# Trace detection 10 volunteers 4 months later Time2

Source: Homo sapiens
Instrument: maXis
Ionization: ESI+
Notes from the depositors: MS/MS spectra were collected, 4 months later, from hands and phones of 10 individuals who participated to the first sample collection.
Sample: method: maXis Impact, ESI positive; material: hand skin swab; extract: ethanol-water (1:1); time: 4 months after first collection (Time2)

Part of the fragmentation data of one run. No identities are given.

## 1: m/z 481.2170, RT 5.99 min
Peak m/z = 171.0341 223.1357 225.1508 241.1637 243.1675 244.1647 261.1759 287.1225 287.1840 313.2028 331.2097 339.3044 341.2244 357.2330 375.2373 376.2427 401.2600 419.2662 437.1890 456.2062 478.2920 481.2135
INTENSITY = 10 14 20 16 12 25 13 10 19 14 25 11 10 18 16 15 30 21 17 11 10 100

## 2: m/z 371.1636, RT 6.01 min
Peak m/z = 115.1137 135.1175 144.1064 155.1397 183.0291 183.0506 196.0614 205.0660 219.1155 246.0162 251.2411 254.2818 268.2572 270.2730 279.2291 282.2760 308.3243 328.2115 355.2410 369.1513 369.2928 371.1637
INTENSITY = 11 14 14 10 12 11 14 17 12 12 10 13 12 13 12 10 12 12 10 10 13 100

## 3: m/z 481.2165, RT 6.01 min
Peak m/z = 184.0888 225.1490 241.1561 287.1928 295.2254 304.0548 310.1477 331.2192 349.2116 371.1654 401.2624 419.2212 419.2584 419.2852 420.1753 420.2732 437.1760 455.2141 463.3048 478.8017 479.2402 481.2135
INTENSITY = 9 18 10 9 9 10 10 16 10 10 13 10 24 16 10 10 9 12 11 10 10 100

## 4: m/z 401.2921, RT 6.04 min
Peak m/z = 85.0299 90.0638 95.0856 97.0285 97.1003 109.1000 123.1181 125.1278 127.0385 145.0470 165.1625 221.2260 239.2379 240.2377 296.2959 297.3006 319.2834 335.2566 336.2615 336.2909 399.3062 401.2889
INTENSITY = 9 7 8 22 10 10 11 7 9 8 10 11 100 33 32 5 8 23 10 6 8 31

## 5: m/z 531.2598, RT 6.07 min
Peak m/z = 89.0617 102.0683 117.0941 133.0864 174.0075 177.1120 183.0965 283.1762 401.1685 411.3074 412.3126 451.3020 451.3645 451.4261 452.3160 452.3698 453.3644 512.0119 519.2789 529.3397 529.6543 531.2567
INTENSITY = 7 5 5 34 5 13 5 14 5 12 6 7 64 5 5 14 9 5 4 5 4 100

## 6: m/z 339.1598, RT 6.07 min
Peak m/z = 97.1027 109.0628 123.1124 125.1034 137.1307 142.9414 190.9619 211.1323 260.9161 273.1106 275.7713 280.0112 280.9979 296.2937 297.1332 304.3152 310.1512 316.6693 337.1144 337.2014 337.2328 339.1594
INTENSITY = 13 12 13 12 10 27 11 13 12 11 12 10 12 12 13 14 10 15 18 14 12 100

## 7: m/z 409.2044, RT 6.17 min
Peak m/z = 89.0571 95.0861 107.9701 113.1321 144.0763 177.1169 266.1658 274.1802 285.1539 288.0336 339.1598 367.2744 369.7362 371.1591 376.3167 388.7137 389.1729 402.2050 406.7075 407.1890 407.6917 409.2023
INTENSITY = 5 6 6 6 6 7 5 5 7 7 6 7 6 13 7 8 5 7 5 8 6 100

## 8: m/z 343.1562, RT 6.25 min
Peak m/z = 79.8685 84.9924 105.0341 105.0582 106.0403 106.0884 107.0890 149.1357 150.9739 163.0762 164.0779 173.7914 186.1034 220.8780 240.2330 248.0559 283.1306 286.1222 312.6766 325.1689 335.2077 341.2593
INTENSITY = 3 3 28 4 7 3 3 3 4 100 11 3 4 3 8 3 3 3 3 3 3 3

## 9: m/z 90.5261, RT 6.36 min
Peak m/z = 79.0178 81.5168 88.0210
INTENSITY = 31 30 100

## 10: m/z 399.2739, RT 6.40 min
Peak m/z = 85.1043 137.0631 151.0912 193.0412 243.1062 296.2999 298.1426 305.8273 309.2777 319.2350 342.0743 343.1832 352.1261 359.7028 370.1807 377.4415 377.7122 383.2919 397.1327 397.2524 397.3033 399.2730
INTENSITY = 8 8 8 7 8 9 9 8 28 9 7 9 7 8 8 8 9 12 7 8 9 100

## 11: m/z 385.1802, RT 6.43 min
Peak m/z = 75.0435 122.0900 128.1087 147.0842 175.1514 176.0481 228.9994 236.1133 274.0390 297.2774 307.1514 321.3116 322.3041 324.3285 338.3437 342.2130 359.2275 363.1877 378.8504 383.1996 383.2825 385.1781
INTENSITY = 8 12 10 9 12 11 8 9 11 10 9 12 8 17 12 15 12 13 9 21 8 100

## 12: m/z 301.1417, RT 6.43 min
Peak m/z = 76.0416 90.0582 125.1346 127.1127 135.1152 145.0157 239.2152 239.9792 245.0714 246.0694 247.2415 253.0235 255.2349 260.1324 264.2508 268.1212 277.0916 278.1494 282.2169 297.9297 299.3467 301.1435
INTENSITY = 15 10 14 16 14 18 13 10 18 12 18 15 14 18 14 15 15 15 11 19 15 100
